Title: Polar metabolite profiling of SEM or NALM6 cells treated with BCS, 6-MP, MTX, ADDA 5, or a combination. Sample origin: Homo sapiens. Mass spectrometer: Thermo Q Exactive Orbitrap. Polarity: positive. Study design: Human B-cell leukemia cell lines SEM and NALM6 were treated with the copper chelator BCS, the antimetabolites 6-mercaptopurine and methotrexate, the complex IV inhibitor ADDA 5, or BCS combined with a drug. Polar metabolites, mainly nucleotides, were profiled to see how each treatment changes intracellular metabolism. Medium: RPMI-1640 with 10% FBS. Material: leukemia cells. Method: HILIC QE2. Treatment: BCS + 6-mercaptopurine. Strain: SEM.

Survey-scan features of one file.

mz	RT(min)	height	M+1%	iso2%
559.855	18.68	3.7e5	-	-
929.758	18.68	3.6e5	-	-
941.718	18.68	3.5e5	-	-
250.948	18.68	3.5e5	-	-
380.854	18.68	3.1e5	-	-
615.311	18.68	2.8e5	-	-
743.759	18.68	2.7e5	-	-
113.107	18.68	2.7e5	-	-
827.740	18.68	2.3e5	-	-
408.869	18.68	1.9e5	-	-
292.876	18.71	1.2e6	-	-
645.810	18.71	1.2e6	-	-
875.774	18.71	1.1e6	-	-
853.792	18.71	9.0e5	-	-
886.764	18.71	8.1e5	-	-
758.819	18.71	6.4e5	-	-
606.293	18.71	4.9e5	-	-
624.329	18.71	4.8e5	-	-
846.745	18.71	4.6e5	-	-
697.320	18.71	4.3e5	-	-
926.783	18.71	3.6e5	-	-
542.321	18.71	3.4e5	63	-
504.804	18.71	3.4e5	-	-
297.921	18.71	3.3e5	-	-
659.274	18.71	3.2e5	-	-
635.321	18.71	3.1e5	-	-
72.758	18.71	3.0e5	-	-
77.642	18.71	2.5e5	-	-
728.821	18.71	2.5e5	-	-
302.905	18.71	2.2e5	-	-
86.974	18.71	1.7e5	-	-
84.970	18.71	1.6e5	-	-
844.773	18.73	1.7e6	13	-
634.819	18.73	1.6e6	-	-
625.786	18.73	1.4e6	-	-
749.800	18.73	1.4e6	-	-
696.819	18.73	1.3e6	-	-
643.837	18.73	1.3e6	-	-
729.792	18.73	1.2e6	-	-
870.701	18.73	1.1e6	-	-
413.859	18.73	8.5e5	-	-
897.756	18.73	8.0e5	-	-
937.774	18.73	7.3e5	-	-
316.920	18.73	6.2e5	-	-
731.751	18.73	5.5e5	-	-
422.884	18.73	4.9e5	-	-
356.913	18.73	4.8e5	-	-
689.773	18.73	4.8e5	-	-
660.778	18.73	4.2e5	-	-
393.863	18.73	4.0e5	-	-
815.746	18.73	3.7e5	-	-
446.813	18.73	3.5e5	-	-
943.683	18.73	3.5e5	-	-
862.809	18.73	3.0e5	-	-
213.146	18.73	2.9e5	-	-
822.740	18.73	2.8e5	-	-
467.343	18.73	2.7e5	-	-
500.330	18.73	2.6e5	-	-
544.797	18.73	2.5e5	-	-
400.837	18.73	2.4e5	-	-
898.258	18.73	2.4e5	-	-
139.123	18.73	2.4e5	-	-
845.274	18.73	2.2e5	98	-
80.085	18.73	2.2e5	-	-
104.008	18.73	2.1e5	-	-
100.752	18.73	1.6e5	-	-
605.792	18.76	1.6e6	-	-
603.819	18.76	1.4e6	-	-
519.839	18.76	1.3e6	-	-
954.683	18.76	1.2e6	14	-
687.800	18.76	1.1e6	-	-
539.847	18.76	1.0e6	-	-
667.792	18.76	9.5e5	-	-
802.783	18.76	9.3e5	-	-
932.702	18.76	8.8e5	-	-
813.774	18.76	8.8e5	-	-
88.076	18.76	8.1e5	-	-
497.855	18.76	7.1e5	-	-
678.768	18.76	7.1e5	-	-
970.745	18.76	6.9e5	-	-
466.855	18.76	6.4e5	-	-
855.764	18.76	5.7e5	-	-
740.782	18.76	4.9e5	-	-
638.796	18.76	3.9e5	-	-
311.219	18.76	3.8e5	-	-
877.746	18.76	3.7e5	-	-
677.310	18.76	3.5e5	-	-
972.720	18.76	3.4e5	-	-
447.347	18.76	3.1e5	-	-
876.274	18.76	3.0e5	-	-
553.312	18.76	2.9e5	-	-
812.302	18.76	2.9e5	-	-
938.276	18.76	2.9e5	-	-
316.187	18.76	2.5e5	-	-
540.348	18.76	2.5e5	-	-
509.348	18.76	2.4e5	-	-
921.711	18.76	2.0e5	-	-
89.107	18.76	1.6e5	-	-
718.801	18.78	1.3e6	-	-
727.819	18.78	1.1e6	-	-
274.925	18.78	1.1e6	-	-
833.783	18.78	1.1e6	-	-
866.758	18.78	1.1e6	-	-
769.810	18.78	1.1e6	-	-
959.756	18.78	1.0e6	-	-
711.754	18.78	8.5e5	-	-
939.748	18.78	7.6e5	-	-
332.868	18.78	7.6e5	-	-
128.993	18.78	6.7e5	-	-
979.765	18.78	6.3e5	-	-
709.781	18.78	5.7e5	-	-
582.339	18.78	5.2e5	-	-
528.854	18.78	5.1e5	-	-
781.302	18.78	4.7e5	-	-
413.265	18.78	4.5e5	-	-
842.800	18.78	4.5e5	-	-
73.196	18.78	4.4e5	-	-
404.886	18.78	4.2e5	-	-
728.320	18.78	3.7e5	-	-
462.877	18.78	3.3e5	-	-
520.339	18.78	3.3e5	-	-
70.754	18.78	3.2e5	-	-
792.293	18.78	3.2e5	-	-
960.256	18.78	3.2e5	-	-
686.329	18.78	3.0e5	-	-
75.200	18.78	2.8e5	-	-
750.301	18.78	2.8e5	-	-
317.915	18.78	2.6e5	-	-
753.744	18.78	2.3e5	-	-
679.271	18.78	2.3e5	-	-
85.219	18.78	2.2e5	-	-
79.647	18.78	2.1e5	-	-
70.753	18.78	1.8e5	-	-
306.263	18.78	1.5e5	-	-
89.416	18.78	1.4e5	-	-
212.936	18.80	1.7e6	-	-
950.738	18.80	1.2e6	-	-
656.801	18.80	1.1e6	-	-
780.801	18.80	1.1e6	28	-
694.846	18.80	1.0e6	-	-
234.908	18.80	9.9e5	-	-
811.802	18.80	9.3e5	-	-
625.802	18.80	9.3e5	-	-
572.804	18.80	8.4e5	-	-
771.782	18.80	7.8e5	-	-
128.965	18.80	7.1e5	-	-
157.083	18.80	6.5e5	-	-
837.718	18.80	6.4e5	-	-
981.739	18.80	6.1e5	-	-
976.664	18.80	5.7e5	-	-
895.783	18.80	5.7e5	-	-
817.719	18.80	5.4e5	-	-
888.738	18.80	4.4e5	77	-
717.831	18.80	4.3e5	52	-
908.746	18.80	4.3e5	-	-
761.794	18.80	4.0e5	-	-
834.285	18.80	3.9e5	-	-
248.931	18.80	3.7e5	-	-
604.321	18.80	3.5e5	-	-
465.885	18.80	3.4e5	-	-
801.812	18.80	3.1e5	-	-
594.831	18.80	2.8e5	-	-
770.311	18.80	2.6e5	-	-
668.293	18.80	2.0e5	-	-
82.089	18.80	1.8e5	-	-
95.217	18.80	1.6e5	-	-
581.837	18.83	1.6e6	-	-
612.837	18.83	1.3e6	-	-
791.791	18.83	1.1e6	-	-
84.963	18.83	6.8e5	-	-
274.935	18.83	5.6e5	-	-
519.822	18.83	4.8e5	-	-
765.739	18.83	4.2e5	-	-
907.274	18.83	3.1e5	132	-
865.285	18.83	3.1e5	-	-
656.830	18.83	3.0e5	-	-
380.854	18.83	2.6e5	-	-
613.338	18.83	2.3e5	-	-
77.640	18.83	1.8e5	-	-
88.022	18.83	1.6e5	-	-
550.838	18.85	1.1e6	-	-
685.828	18.85	1.1e6	-	-
128.961	18.85	1.0e6	-	-
340.903	18.85	7.4e5	-	-
778.827	18.85	7.3e5	-	-
601.847	18.85	6.6e5	-	-
637.795	18.85	6.3e5	-	-
340.899	18.85	5.2e5	-	-
946.791	18.85	4.6e5	-	-
170.950	18.85	3.7e5	-	-
688.301	18.85	2.8e5	-	-
357.908	18.85	2.6e5	-	-
730.294	18.85	2.3e5	-	-
527.886	18.85	2.0e5	-	-
234.930	18.88	1.2e6	-	-
403.885	18.88	7.4e5	-	-
762.763	18.88	4.9e5	-	-
655.330	18.88	3.0e5	-	-
562.330	18.88	2.2e5	-	-
193.131	18.88	2.2e5	-	-
610.767	18.88	2.0e5	-	-
292.908	18.88	1.9e5	-	-
659.777	18.90	7.4e5	-	-
358.918	18.90	3.4e5	-	-
128.966	18.92	3.3e5	-	-
274.898	18.95	6.3e5	-	-
84.964	18.95	5.2e5	-	-
918.267	18.95	2.3e5	-	-
234.898	18.95	1.9e5	-	-
140.971	18.97	1.6e5	-	-
75.200	18.97	1.6e5	-	-
296.131	19.02	1.3e5	-	-
186.944	19.05	2.5e5	-	-
163.133	19.05	1.9e5	-	-
150.027	19.07	1.9e5	-	-
168.938	19.07	1.7e5	-	-
214.090	19.07	1.6e5	-	-
170.096	19.09	2.0e5	-	-
164.920	19.12	1.7e5	-	-
123.055	19.12	1.3e5	-	-
171.138	19.14	9.3e5	-	-
119.086	19.14	4.8e5	-	-
133.079	19.14	1.6e5	-	-
144.982	19.14	1.3e5	-	-
237.164	19.14	1.3e5	-	-
163.112	19.17	1.7e5	-	-
158.154	19.17	1.5e5	-	-
674.746	19.24	2.2e5	-	-
546.803	19.24	1.6e5	-	-
670.802	19.24	1.5e5	-	-
524.821	19.24	1.5e5	-	-
652.766	19.24	1.4e5	-	-
396.848	19.27	1.1e6	5	6
462.820	19.27	7.6e5	-	-
502.812	19.27	5.0e5	-	-
568.784	19.27	4.8e5	-	-
608.776	19.27	2.0e5	-	-
440.838	19.27	1.8e5	-	-
630.783	19.27	1.5e5	-	-
608.803	19.27	1.5e5	-	-
692.783	19.27	1.4e5	-	-
203.223	19.27	1.4e5	-	-
184.920	19.29	1.4e6	-	-
334.874	19.29	2.7e5	-	-
224.912	19.29	2.4e5	-	-
418.856	19.29	2.3e5	-	-
480.856	19.29	1.4e5	-	-
312.891	19.29	1.4e5	-	-
478.794	19.32	5.4e5	-	-
584.758	19.32	3.1e5	-	-
518.786	19.32	2.9e5	-	-
372.829	19.34	1.0e6	4	13
412.822	19.34	7.2e5	-	-
600.732	19.34	2.2e5	-	-
350.847	19.34	1.4e5	-	-
306.858	19.37	1.6e6	2	16
494.768	19.37	3.9e5	-	-
279.159	19.37	2.1e5	-	-
534.760	19.37	1.8e5	-	-
616.705	19.37	1.6e5	-	-
388.803	19.39	6.9e5	-	-
428.796	19.39	5.1e5	-	-
202.892	19.39	1.6e5	-	-
390.801	19.39	1.5e5	-	-
550.735	19.39	1.5e5	-	-
78.956	19.42	1.6e6	-	-
74.096	19.42	1.1e6	-	-
632.679	19.42	1.3e5	-	-
444.770	19.44	3.9e5	-	-
510.742	19.44	3.2e5	-	-
366.821	19.44	1.3e5	-	-
528.714	19.44	1.3e5	-	-
322.832	19.47	1.2e6	3	18
200.894	19.47	1.0e6	-	-
404.777	19.47	5.3e5	-	-
526.716	19.47	2.4e5	-	-
80.954	19.47	1.5e5	-	-
450.804	19.47	1.5e5	-	-
277.199	19.50	1.3e5	-	-
338.806	19.52	8.5e5	-	-
460.744	19.52	2.7e5	-	-
340.804	19.52	2.6e5	-	-
382.795	19.52	1.9e5	-	-
332.162	19.52	1.6e5	21	-
406.775	19.52	1.6e5	-	-
260.857	19.52	1.5e5	-	-
298.813	19.55	1.3e6	3	30
216.868	19.55	6.3e5	-	-
96.928	19.57	5.7e5	-	-
218.866	19.57	1.6e5	-	-
466.778	19.57	1.4e5	-	-
422.749	19.60	1.6e5	-	-
542.690	19.62	2.1e5	-	-
476.718	19.62	2.1e5	-	-
180.872	19.62	1.7e5	-	-
232.842	19.62	1.5e5	-	-
398.769	19.62	1.4e5	-	-
354.779	19.65	5.4e5	-	-
314.787	19.65	4.6e5	-	-
420.751	19.65	4.3e5	-	-
436.725	19.65	2.5e5	-	-
356.778	19.65	1.9e5	-	-
250.051	19.65	1.7e5	-	-
316.785	19.65	1.7e5	-	-
228.196	19.65	1.4e5	-	-
370.753	19.67	1.9e5	-	-
558.663	19.75	1.4e5	-	-
212.095	19.88	9.3e5	-	-
276.195	19.88	6.8e5	-	-
226.180	19.96	2.5e5	16	-
143.040	19.96	1.4e5	-	-
